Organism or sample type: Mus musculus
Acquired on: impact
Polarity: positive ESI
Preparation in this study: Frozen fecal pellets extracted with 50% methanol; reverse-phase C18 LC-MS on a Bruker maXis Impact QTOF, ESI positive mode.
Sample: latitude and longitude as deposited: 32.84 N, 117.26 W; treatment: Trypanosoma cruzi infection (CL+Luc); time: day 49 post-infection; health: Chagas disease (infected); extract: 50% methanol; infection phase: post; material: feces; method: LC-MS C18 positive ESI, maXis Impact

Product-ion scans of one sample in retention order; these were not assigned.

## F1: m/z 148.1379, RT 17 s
{"ions": [[68.989,0.216],[82.020,0.114],[84.050,0.559],[84.087,1.000],[85.091,0.085],[86.997,0.281],[87.051,0.105],[96.993,0.041],[100.031,0.156],[102.096,0.040],[104.113,0.053],[105.008,0.365],[110.014,0.104],[119.023,0.050],[123.019,0.190],[125.000,0.054],[128.025,0.194],[146.035,0.078],[146.124,0.044],[148.138,0.743]]}

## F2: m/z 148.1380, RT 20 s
{"ions": [[68.990,0.347],[72.085,0.058],[82.020,0.080],[84.050,0.521],[84.086,0.975],[85.034,0.059],[85.092,0.103],[86.999,0.961],[87.047,0.069],[88.048,0.047],[96.994,0.132],[100.031,0.185],[100.119,0.130],[105.009,1.000],[110.013,0.236],[118.040,0.136],[123.019,0.365],[128.025,0.556],[133.034,0.047],[146.034,0.303],[148.137,0.489]]}

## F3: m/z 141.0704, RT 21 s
{"ions": [[68.057,0.061],[68.990,0.023],[81.051,1.000],[82.052,0.060],[86.998,0.109],[93.050,0.112],[95.066,0.598],[96.071,0.056],[96.994,0.034],[98.983,0.027],[100.030,0.029],[101.014,0.029],[105.008,0.122],[113.014,0.021],[116.988,0.027],[118.040,0.023],[119.024,0.067],[121.044,0.058],[123.018,0.039],[123.061,0.140],[137.033,0.038],[141.072,0.031]]}

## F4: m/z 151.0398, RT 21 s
{"ions": [[66.026,0.037],[68.988,0.297],[82.019,0.148],[86.998,1.000],[88.000,0.067],[88.997,0.087],[96.993,0.199],[100.030,0.211],[101.030,0.033],[105.009,0.957],[106.009,0.100],[107.006,0.091],[110.013,0.255],[118.039,0.155],[123.018,0.364],[124.020,0.044],[124.999,0.035],[125.014,0.033],[128.024,0.619],[129.026,0.063],[146.034,0.211],[147.035,0.044]]}

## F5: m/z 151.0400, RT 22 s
{"ions": [[66.024,0.039],[68.989,0.346],[82.019,0.156],[86.998,0.916],[88.000,0.129],[88.997,0.095],[96.994,0.197],[100.030,0.212],[105.008,1.000],[106.009,0.085],[107.007,0.078],[110.014,0.207],[110.040,0.047],[118.040,0.146],[123.019,0.415],[124.020,0.044],[125.015,0.042],[128.024,0.519],[129.025,0.063],[130.021,0.043],[135.035,0.080],[146.034,0.227]]}

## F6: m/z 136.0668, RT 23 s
{"ions": [[91.060,0.045],[92.031,0.151],[93.049,0.027],[94.045,0.051],[109.056,0.058],[110.041,0.139],[119.040,1.000],[120.045,0.053],[136.067,0.506]]}

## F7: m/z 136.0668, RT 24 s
{"ions": [[67.032,0.031],[82.046,0.051],[91.059,0.075],[92.030,0.188],[93.050,0.052],[94.047,0.093],[107.055,0.041],[109.056,0.089],[110.040,0.183],[119.040,1.000],[120.041,0.073],[121.043,0.027],[131.025,0.020],[136.066,0.495]]}

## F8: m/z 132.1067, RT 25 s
{"ions": [[69.076,0.135],[84.087,0.106],[86.102,1.000]]}

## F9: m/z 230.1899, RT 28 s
{"ions": [[70.071,0.089],[84.086,0.084],[86.999,0.079],[98.998,0.171],[100.081,1.000],[105.008,0.162],[112.056,0.107],[114.098,0.077],[117.008,0.275],[119.026,0.077],[131.023,0.190],[135.017,0.109],[149.035,0.207],[159.018,0.124],[177.028,0.126],[184.018,0.096],[186.078,0.094],[187.014,0.343],[189.012,0.091],[205.023,0.394],[206.025,0.164],[230.191,0.086]]}

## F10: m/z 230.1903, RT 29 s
{"ions": [[72.088,0.101],[84.087,0.169],[86.102,0.092],[86.998,0.142],[98.998,0.208],[100.081,1.000],[105.009,0.265],[114.097,0.168],[117.009,0.211],[123.018,0.118],[131.023,0.198],[149.033,0.100],[159.017,0.141],[161.034,0.083],[169.002,0.096],[177.028,0.158],[186.079,0.122],[187.015,0.222],[189.010,0.124],[205.024,0.272],[206.028,0.083],[230.189,0.158]]}

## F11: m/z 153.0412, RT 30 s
{"ions": [[68.987,0.206],[82.020,0.160],[86.998,0.980],[87.999,0.256],[88.997,0.355],[96.992,0.227],[100.029,0.263],[105.009,1.000],[106.009,0.203],[107.007,0.330],[110.014,0.220],[110.041,0.342],[123.019,0.409],[124.020,0.113],[125.018,0.140],[128.023,0.235],[130.021,0.156],[133.057,0.161],[135.036,0.131],[136.020,0.112],[146.034,0.141],[153.044,0.135]]}

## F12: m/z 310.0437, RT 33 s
{"ions": [[84.087,0.098],[130.091,0.087],[136.081,0.191],[150.062,0.178],[162.021,0.102],[184.049,0.086],[194.034,0.088],[201.982,0.152],[206.040,0.081],[219.996,0.545],[221.004,0.080],[222.032,0.107],[238.006,1.000],[238.060,0.102],[239.012,0.159],[240.043,0.089],[250.018,0.130],[254.054,0.202],[256.016,0.589],[256.054,0.086],[257.018,0.102],[264.040,0.086]]}

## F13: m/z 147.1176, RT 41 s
{"ions": [[77.046,0.084],[79.060,0.055],[84.051,0.336],[84.087,0.240],[91.059,0.060],[95.055,0.060],[100.081,0.071],[100.117,0.079],[105.051,0.217],[107.055,1.000],[108.058,0.105],[119.027,0.049]]}

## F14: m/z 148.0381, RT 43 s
{"ions": [[72.088,0.076],[77.044,0.095],[79.061,0.053],[84.049,0.105],[84.086,0.082],[85.091,0.035],[91.060,0.034],[95.055,0.074],[100.081,0.031],[103.058,0.033],[105.049,0.174],[107.027,0.029],[107.054,1.000],[108.057,0.083],[112.120,0.024]]}

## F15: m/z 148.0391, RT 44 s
{"ions": [[72.087,0.069],[77.044,0.047],[79.061,0.047],[84.049,0.100],[84.087,0.147],[95.055,0.069],[100.082,0.033],[103.057,0.026],[105.050,0.144],[107.054,1.000],[108.058,0.058],[112.116,0.037]]}

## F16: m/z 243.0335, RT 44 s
{"ions": [[110.075,0.061],[116.054,0.090],[120.085,0.049],[133.055,0.052],[134.064,0.294],[144.048,0.122],[150.059,0.063],[151.062,0.051],[162.060,1.000],[163.062,0.080],[172.011,0.061],[178.053,0.050],[185.048,0.065],[188.039,0.091],[190.022,0.139],[199.045,0.068],[208.032,0.274],[209.034,0.058],[218.014,0.076],[226.044,0.126],[236.028,0.102],[238.005,0.077]]}

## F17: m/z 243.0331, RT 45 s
{"ions": [[84.087,0.077],[106.070,0.054],[116.056,0.098],[133.057,0.067],[134.065,0.173],[144.051,0.082],[150.060,0.124],[151.063,0.151],[162.059,1.000],[163.063,0.117],[188.040,0.063],[189.013,0.062],[190.021,0.161],[194.051,0.070],[199.044,0.062],[200.005,0.094],[208.033,0.283],[209.033,0.052],[218.014,0.085],[219.996,0.064],[226.043,0.137],[236.030,0.085]]}

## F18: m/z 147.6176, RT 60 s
{"ions": [[72.087,0.089],[77.046,0.039],[84.086,0.109],[91.060,0.050],[95.055,0.093],[105.050,0.214],[107.054,1.000],[108.057,0.058],[112.118,0.060],[128.054,0.081],[128.991,0.026],[133.988,0.025],[142.990,0.031],[146.067,0.061]]}

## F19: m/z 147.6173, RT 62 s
{"ions": [[72.088,0.045],[77.044,0.051],[79.058,0.045],[84.087,0.085],[91.059,0.061],[95.055,0.064],[100.115,0.030],[105.050,0.137],[107.054,1.000],[108.059,0.042],[112.116,0.060],[118.066,0.048],[121.069,0.033],[128.056,0.122],[129.054,0.058],[146.068,0.058]]}

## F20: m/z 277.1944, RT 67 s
{"ions": [[72.087,0.050],[84.965,0.065],[107.056,0.049],[146.065,0.055],[170.965,0.045],[198.933,0.082],[198.962,0.042],[199.935,0.048],[206.124,0.107],[212.921,0.050],[213.925,0.090],[216.946,0.172],[224.047,0.040],[230.936,0.041],[234.955,1.000],[235.954,0.172],[236.021,0.057],[236.956,0.157],[247.017,0.047],[248.945,0.038],[252.965,0.214],[254.973,0.040]]}

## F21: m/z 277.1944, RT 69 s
{"ions": [[84.967,0.038],[130.071,0.062],[151.134,0.037],[152.956,0.045],[167.921,0.039],[198.935,0.110],[206.120,0.109],[213.928,0.062],[216.946,0.215],[230.933,0.048],[234.955,1.000],[235.956,0.138],[236.954,0.077],[237.957,0.042],[252.966,0.234],[253.960,0.049],[254.023,0.046],[254.965,0.066]]}

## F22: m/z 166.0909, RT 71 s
{"ions": [[77.044,0.074],[79.061,0.118],[84.966,0.934],[89.045,0.113],[91.061,0.131],[93.074,0.107],[102.975,0.114],[103.059,0.937],[104.063,0.092],[105.049,0.218],[116.054,0.135],[117.062,0.208],[118.070,0.087],[119.076,0.076],[120.085,1.000],[124.979,0.068],[128.053,0.192],[129.052,0.074],[133.985,0.221],[142.988,0.239],[145.059,0.132],[146.063,0.096]]}

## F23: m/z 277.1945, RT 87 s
{"ions": [[84.966,0.031],[86.102,0.026],[91.061,0.034],[116.075,0.038],[136.081,0.122],[152.954,0.032],[169.938,0.049],[183.916,0.029],[185.932,0.025],[198.937,0.068],[203.940,0.039],[206.121,0.057],[213.929,0.029],[216.945,0.174],[217.946,0.034],[231.939,0.025],[234.956,1.000],[235.954,0.127],[236.952,0.046],[248.943,0.069],[252.966,0.241],[253.964,0.033]]}

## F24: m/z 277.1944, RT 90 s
{"ions": [[91.058,0.044],[107.055,0.035],[116.076,0.059],[119.054,0.036],[136.081,0.154],[169.937,0.036],[170.966,0.043],[183.917,0.029],[195.916,0.025],[198.934,0.095],[199.935,0.048],[206.124,0.045],[212.925,0.030],[213.926,0.048],[216.947,0.159],[217.946,0.030],[234.956,1.000],[235.956,0.130],[236.955,0.068],[249.043,0.026],[252.965,0.252],[253.960,0.024]]}

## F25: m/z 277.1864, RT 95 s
{"ions": [[84.968,0.032],[100.082,0.062],[102.975,0.028],[116.075,0.040],[118.089,0.048],[119.053,0.039],[136.081,0.215],[169.937,0.051],[198.934,0.127],[198.963,0.029],[201.928,0.052],[206.121,0.048],[213.927,0.033],[216.945,0.176],[217.944,0.052],[230.933,0.049],[234.955,1.000],[235.956,0.142],[236.955,0.069],[248.940,0.044],[252.967,0.245],[253.964,0.056]]}

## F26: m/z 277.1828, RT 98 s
{"ions": [[84.964,0.024],[100.082,0.064],[116.076,0.033],[118.089,0.048],[119.055,0.037],[136.080,0.171],[147.048,0.028],[152.956,0.028],[168.928,0.027],[169.939,0.024],[186.943,0.028],[198.935,0.119],[213.924,0.039],[216.945,0.224],[218.943,0.032],[230.930,0.027],[234.955,1.000],[235.954,0.091],[236.953,0.054],[252.967,0.232],[253.966,0.034],[257.973,0.033]]}

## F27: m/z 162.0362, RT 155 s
{"ions": [[79.061,0.047],[89.044,0.343],[90.047,0.035],[91.060,0.036],[92.057,0.024],[104.055,0.021],[105.051,0.044],[105.062,0.040],[106.071,0.073],[107.055,0.126],[116.054,1.000],[117.061,0.172],[119.025,0.032],[128.029,0.041],[133.056,0.065],[134.065,0.375],[143.041,0.032],[144.049,0.681],[145.054,0.099],[146.064,0.065],[148.012,0.052],[148.044,0.055]]}

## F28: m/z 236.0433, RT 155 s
{"ions": [[105.063,0.044],[116.054,0.087],[133.057,0.171],[134.065,0.120],[144.050,0.145],[146.067,0.031],[148.046,0.031],[148.078,0.035],[160.044,0.068],[161.052,0.323],[162.060,1.000],[163.064,0.058],[174.026,0.041],[176.077,0.054],[178.054,0.208],[190.055,0.031],[192.038,0.085],[202.020,0.050],[208.062,0.050],[210.047,0.110],[220.033,0.124],[228.059,0.094]]}

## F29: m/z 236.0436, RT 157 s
{"ions": [[116.054,0.079],[133.057,0.087],[134.065,0.188],[144.049,0.177],[148.046,0.041],[161.052,0.162],[162.059,1.000],[163.063,0.109],[174.026,0.073],[176.074,0.052],[178.054,0.083],[184.012,0.034],[190.054,0.038],[192.036,0.073],[202.021,0.110],[208.008,0.069],[208.032,0.039],[208.065,0.034],[210.048,0.141],[220.033,0.122],[228.057,0.093],[233.995,0.061]]}

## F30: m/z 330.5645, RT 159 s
{"ions": [[134.065,0.039],[144.049,0.050],[162.060,1.000],[163.063,0.103],[174.028,0.020],[190.054,0.042],[192.038,0.040],[202.022,0.074],[208.065,0.071],[210.049,0.070],[218.017,0.020],[220.032,0.096],[228.058,0.050],[236.030,0.034],[238.043,0.137],[246.012,0.071],[254.037,0.071],[256.053,0.138],[264.022,0.191],[282.032,0.398],[283.035,0.044],[300.043,0.058]]}

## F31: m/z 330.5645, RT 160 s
{"ions": [[134.065,0.044],[144.049,0.051],[162.060,1.000],[163.063,0.100],[174.027,0.026],[190.054,0.041],[192.038,0.047],[202.022,0.074],[208.064,0.050],[210.048,0.080],[218.016,0.022],[220.032,0.097],[228.058,0.055],[236.029,0.040],[238.043,0.128],[246.012,0.066],[254.037,0.070],[256.053,0.131],[264.022,0.167],[282.032,0.354],[283.035,0.039],[300.043,0.052]]}

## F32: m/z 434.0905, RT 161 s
{"ions": [[162.060,0.666],[163.063,0.071],[190.054,0.095],[202.022,0.022],[208.065,0.130],[230.046,1.000],[231.050,0.056],[238.042,0.026],[246.011,0.059],[256.053,0.042],[264.022,0.159],[282.032,0.350],[283.035,0.043],[300.042,0.053]]}

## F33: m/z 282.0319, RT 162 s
{"ions": [[86.102,0.208],[91.060,0.061],[120.085,0.058],[122.042,0.062],[136.080,0.068],[137.064,1.000],[138.068,0.102],[147.096,0.391],[148.099,0.090],[156.074,0.063],[162.060,0.215],[171.097,0.051],[174.028,0.046],[179.074,0.051],[202.021,0.073],[214.101,0.160],[220.033,0.078],[225.081,0.052],[228.057,0.062],[238.042,0.078],[254.034,0.060],[282.032,0.094]]}

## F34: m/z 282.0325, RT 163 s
{"ions": [[86.102,0.225],[110.077,0.090],[120.085,0.096],[130.094,0.093],[136.079,0.149],[137.064,1.000],[138.069,0.138],[147.096,0.353],[148.100,0.120],[159.096,0.104],[162.057,0.243],[171.093,0.088],[186.104,0.106],[210.045,0.101],[214.101,0.377],[220.033,0.121],[225.082,0.099],[238.041,0.087],[242.092,0.088],[256.054,0.116],[264.162,0.122],[282.031,0.194]]}

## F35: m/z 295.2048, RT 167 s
{"ions": [[84.086,0.052],[100.079,0.033],[102.096,0.077],[107.054,0.758],[108.058,0.045],[121.070,0.048],[130.128,0.067],[149.065,0.128],[150.083,0.032],[162.060,0.135],[190.052,0.029],[206.122,1.000],[207.126,0.121],[208.055,0.044],[226.048,0.052],[234.038,0.038],[237.125,0.041],[252.048,0.079],[278.178,0.573],[279.183,0.081],[282.033,0.033],[295.202,0.060]]}

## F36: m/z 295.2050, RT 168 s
{"ions": [[84.087,0.067],[100.081,0.039],[102.097,0.119],[107.054,0.828],[108.057,0.081],[110.077,0.034],[120.085,0.026],[121.073,0.037],[130.127,0.051],[149.065,0.087],[150.083,0.180],[161.111,0.042],[162.060,0.049],[206.122,1.000],[207.125,0.106],[208.059,0.031],[226.049,0.038],[234.039,0.035],[252.047,0.062],[278.178,0.590],[279.184,0.080],[295.206,0.047]]}

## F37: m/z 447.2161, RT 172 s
{"ions": [[84.086,0.049],[86.103,0.083],[110.075,0.053],[116.076,0.031],[117.038,0.032],[130.089,0.042],[136.081,0.061],[145.032,0.368],[146.036,0.040],[149.064,0.049],[156.083,0.037],[159.095,0.030],[162.059,0.035],[173.135,0.037],[175.044,0.108],[177.059,1.000],[178.062,0.139],[201.128,0.051],[251.139,0.067],[311.095,0.071],[323.092,0.039],[359.112,0.058]]}

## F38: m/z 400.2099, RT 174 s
{"ions": [[84.087,0.080],[86.102,0.104],[95.067,0.092],[110.076,0.600],[116.076,0.080],[124.083,0.077],[127.053,0.093],[129.106,0.081],[136.081,0.074],[137.066,0.082],[145.055,0.158],[155.091,0.087],[156.083,0.149],[162.060,0.158],[187.114,0.077],[202.111,0.419],[229.156,0.117],[239.110,0.074],[354.206,0.797],[355.209,0.212],[398.186,0.143],[400.211,1.000]]}

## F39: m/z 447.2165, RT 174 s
{"ions": [[70.072,0.092],[72.088,0.069],[86.102,0.127],[110.074,0.111],[130.090,0.138],[136.081,0.102],[145.033,0.219],[147.115,0.078],[148.116,0.099],[157.138,0.075],[175.042,0.116],[177.059,1.000],[178.064,0.085],[185.171,0.099],[187.110,0.159],[201.126,0.146],[217.122,0.068],[229.124,0.088],[233.154,0.095],[251.145,0.222],[330.170,0.071],[359.109,0.078]]}

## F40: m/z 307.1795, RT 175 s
{"ions": [[70.072,1.000],[72.087,0.073],[84.086,0.107],[86.103,0.151],[107.055,0.072],[110.075,0.109],[112.092,0.758],[128.077,0.083],[129.105,0.079],[134.066,0.064],[137.065,0.303],[147.050,0.077],[156.082,0.063],[162.059,0.053],[170.100,0.114],[175.125,0.070],[203.039,0.229],[221.047,0.186],[263.905,0.050],[282.032,0.068],[305.153,0.078],[307.182,0.170]]}

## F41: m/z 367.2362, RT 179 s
{"ions": [[84.086,0.121],[110.077,0.131],[120.087,0.085],[121.071,0.070],[129.107,0.082],[130.090,0.161],[137.068,0.114],[151.126,0.060],[153.106,0.060],[156.080,0.062],[179.122,1.000],[180.124,0.127],[236.130,0.235],[262.195,0.319],[263.176,0.099],[304.204,0.176],[308.201,0.137],[348.132,0.088],[349.215,0.107],[350.211,0.822],[351.215,0.120],[367.236,0.359]]}

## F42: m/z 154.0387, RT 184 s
{"ions": [[56.972,0.037],[77.045,0.044],[102.053,0.073],[103.051,0.036],[104.055,0.059],[105.051,0.067],[117.063,0.068],[128.054,0.834],[129.062,1.000],[130.069,0.272],[132.050,0.376],[133.057,0.092],[144.050,0.122],[145.057,0.092],[146.065,0.397]]}

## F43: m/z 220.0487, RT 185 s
{"ions": [[91.061,0.087],[107.055,0.194],[117.065,0.092],[118.069,0.156],[120.085,0.124],[128.054,0.575],[129.060,0.098],[130.070,0.176],[132.051,0.169],[146.064,1.000],[147.066,0.073],[156.060,0.254],[157.062,0.088],[160.025,0.091],[162.061,0.064],[174.024,0.135],[176.983,0.072],[183.029,0.094],[184.011,0.117],[192.037,0.075],[202.022,0.406],[204.040,0.083]]}

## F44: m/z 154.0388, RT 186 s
{"ions": [[56.974,0.041],[95.054,0.053],[102.052,0.121],[104.053,0.109],[105.064,0.044],[117.063,0.105],[118.072,0.041],[128.054,0.762],[129.062,1.000],[130.069,0.274],[132.049,0.506],[133.053,0.083],[144.049,0.053],[145.057,0.074],[146.064,0.510]]}

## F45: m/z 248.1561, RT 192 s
{"ions": [[84.087,0.142],[91.060,0.108],[103.060,0.059],[107.055,0.090],[112.118,0.227],[113.077,0.102],[119.054,0.078],[120.062,0.097],[129.143,0.043],[131.054,0.113],[155.123,0.522],[156.125,0.046],[179.090,0.063],[182.076,0.070],[197.100,0.066],[207.085,0.052],[210.070,0.167],[211.079,0.052],[225.095,1.000],[226.097,0.128],[229.206,0.049],[238.043,0.045]]}

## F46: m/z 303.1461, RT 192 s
{"ions": [[70.072,0.050],[84.086,0.055],[86.102,0.053],[110.077,0.114],[116.074,0.079],[120.085,0.066],[130.070,0.136],[132.086,0.324],[144.087,0.132],[146.065,0.047],[147.120,0.058],[159.097,1.000],[160.079,0.068],[160.098,0.139],[170.063,0.183],[184.091,0.149],[186.107,0.192],[214.102,0.095],[231.124,0.484],[257.106,0.080],[285.128,0.058],[303.144,0.304]]}

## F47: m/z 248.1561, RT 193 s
{"ions": [[84.087,0.149],[91.060,0.120],[103.059,0.071],[104.068,0.054],[107.054,0.148],[112.117,0.220],[113.076,0.110],[119.054,0.063],[120.063,0.099],[129.144,0.040],[131.054,0.117],[155.123,0.584],[156.125,0.050],[179.089,0.068],[182.077,0.074],[197.099,0.063],[207.085,0.060],[210.072,0.137],[211.078,0.060],[225.095,1.000],[226.098,0.135],[229.206,0.048]]}

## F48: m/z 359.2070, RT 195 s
{"ions": [[70.072,0.093],[84.087,0.105],[86.102,0.316],[110.076,0.176],[116.075,0.120],[120.086,1.000],[121.070,0.093],[121.089,0.175],[124.079,0.091],[129.107,0.088],[130.071,0.079],[130.092,0.080],[141.106,0.095],[147.122,0.092],[164.079,0.093],[175.124,0.233],[191.119,0.109],[209.045,0.092],[223.033,0.081],[255.149,0.273],[272.175,0.166],[321.072,0.150]]}

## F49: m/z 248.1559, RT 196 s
{"ions": [[84.087,0.147],[91.060,0.108],[103.060,0.063],[104.067,0.067],[107.055,0.113],[112.117,0.225],[113.076,0.132],[119.054,0.092],[120.062,0.096],[129.144,0.049],[131.054,0.106],[155.123,0.600],[156.126,0.052],[179.089,0.070],[182.076,0.079],[197.100,0.056],[207.085,0.069],[210.071,0.172],[211.077,0.058],[223.031,0.043],[225.095,1.000],[226.097,0.137]]}

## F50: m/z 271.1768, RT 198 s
{"ions": [[84.087,0.163],[107.054,1.000],[108.057,0.092],[112.118,0.391],[113.076,0.112],[121.069,0.093],[129.143,0.083],[133.071,0.069],[135.050,0.194],[148.057,0.083],[149.065,0.061],[150.072,0.538],[151.078,0.100],[155.123,0.536],[156.126,0.048],[163.080,0.224],[165.096,0.222],[191.075,0.460],[192.078,0.053],[206.121,0.150],[211.039,0.052],[223.031,0.047]]}

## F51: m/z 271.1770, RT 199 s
{"ions": [[84.086,0.162],[105.076,0.047],[107.055,1.000],[108.058,0.075],[112.117,0.383],[113.076,0.113],[113.120,0.046],[121.070,0.093],[129.144,0.076],[133.070,0.047],[134.077,0.054],[135.049,0.184],[148.056,0.057],[149.065,0.040],[150.073,0.467],[151.077,0.073],[155.123,0.518],[156.126,0.043],[163.080,0.192],[165.095,0.204],[191.075,0.372],[206.123,0.082]]}

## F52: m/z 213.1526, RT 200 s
{"ions": [[79.060,0.159],[80.063,0.026],[81.076,0.042],[83.055,0.071],[84.966,0.038],[91.061,0.097],[93.075,0.299],[94.079,0.024],[95.055,0.051],[95.093,0.026],[97.071,0.070],[105.050,0.059],[105.074,0.063],[107.056,0.031],[107.091,0.225],[133.106,0.125],[135.085,0.028],[135.122,1.000],[136.124,0.080],[149.138,0.066],[177.132,0.033],[195.097,0.030]]}

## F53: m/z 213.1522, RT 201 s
{"ions": [[79.061,0.131],[81.074,0.042],[83.057,0.056],[84.965,0.049],[91.060,0.096],[93.076,0.255],[95.053,0.052],[95.092,0.042],[97.070,0.030],[105.050,0.065],[105.075,0.077],[107.053,0.043],[107.091,0.157],[121.070,0.038],[133.105,0.137],[135.121,1.000],[136.125,0.096],[149.138,0.040],[153.130,0.027],[159.124,0.027],[177.132,0.046],[195.096,0.028]]}

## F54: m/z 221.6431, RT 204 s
{"ions": [[72.087,0.023],[100.081,0.023],[105.048,0.028],[107.055,1.000],[108.058,0.068],[116.056,0.027],[121.070,0.041],[134.065,0.058],[144.048,0.081],[148.045,0.022],[162.060,0.420],[163.062,0.038],[206.122,0.161],[207.126,0.022]]}

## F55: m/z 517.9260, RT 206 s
{"ions": [[86.103,0.197],[130.070,0.342],[134.065,0.157],[151.091,0.162],[159.097,1.000],[162.060,0.176],[177.109,0.215],[180.069,0.151],[195.080,0.314],[204.106,0.307],[221.097,0.425],[239.104,0.155],[257.119,0.169],[267.101,0.162],[289.144,0.753],[290.147,0.160],[294.219,0.193],[317.137,0.358],[342.170,0.359],[360.180,0.163],[374.197,0.323],[392.207,0.231]]}

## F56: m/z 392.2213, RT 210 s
{"ions": [[84.088,0.039],[86.102,0.084],[98.102,0.128],[105.076,0.036],[110.077,0.095],[120.087,0.125],[129.108,0.041],[130.067,0.031],[136.078,0.047],[137.063,0.034],[156.084,0.038],[164.076,0.042],[166.092,0.039],[171.155,0.118],[175.121,0.032],[199.148,0.246],[228.054,0.040],[235.001,0.032],[235.120,0.060],[319.176,1.000],[320.179,0.149],[321.179,0.053]]}

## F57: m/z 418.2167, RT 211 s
{"ions": [[84.085,0.110],[86.103,0.182],[110.078,0.126],[120.086,0.117],[129.106,0.089],[130.070,0.392],[132.086,0.261],[132.105,0.129],[136.082,0.131],[142.070,0.106],[159.097,1.000],[160.098,0.167],[170.064,0.500],[177.067,0.089],[195.080,0.110],[197.135,0.090],[221.095,0.158],[239.101,0.089],[289.143,0.243],[398.131,0.106],[415.273,0.099],[416.139,0.123]]}

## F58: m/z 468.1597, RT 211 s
{"ions": [[107.053,0.031],[136.081,0.016],[137.064,0.073],[147.049,0.020],[179.075,0.029],[205.137,0.020],[206.122,0.297],[207.127,0.018],[220.138,0.024],[235.148,0.067],[236.133,0.312],[237.133,0.017],[250.147,0.049],[277.196,0.039],[294.219,0.017],[306.219,0.037],[307.204,0.059],[312.045,0.015],[324.231,0.053],[352.079,0.024],[455.256,0.130],[468.160,1.000]]}

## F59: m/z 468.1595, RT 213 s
{"ions": [[72.088,0.035],[107.054,0.091],[137.064,0.191],[147.049,0.069],[149.064,0.046],[177.058,0.052],[179.074,0.054],[206.122,1.000],[207.124,0.057],[235.147,0.078],[236.131,0.393],[250.147,0.189],[277.195,0.071],[279.173,0.052],[294.220,0.049],[306.221,0.056],[307.205,0.115],[324.231,0.112],[454.269,0.038],[455.256,0.470],[456.258,0.041],[468.159,0.754]]}

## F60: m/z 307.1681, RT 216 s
{"ions": [[122.065,0.040],[123.072,0.023],[124.080,0.038],[126.097,0.063],[136.080,0.622],[137.083,0.053],[138.096,0.497],[139.099,0.043],[140.075,0.020],[152.076,0.088],[164.075,1.000],[165.078,0.096],[166.080,0.021],[182.085,0.050]]}
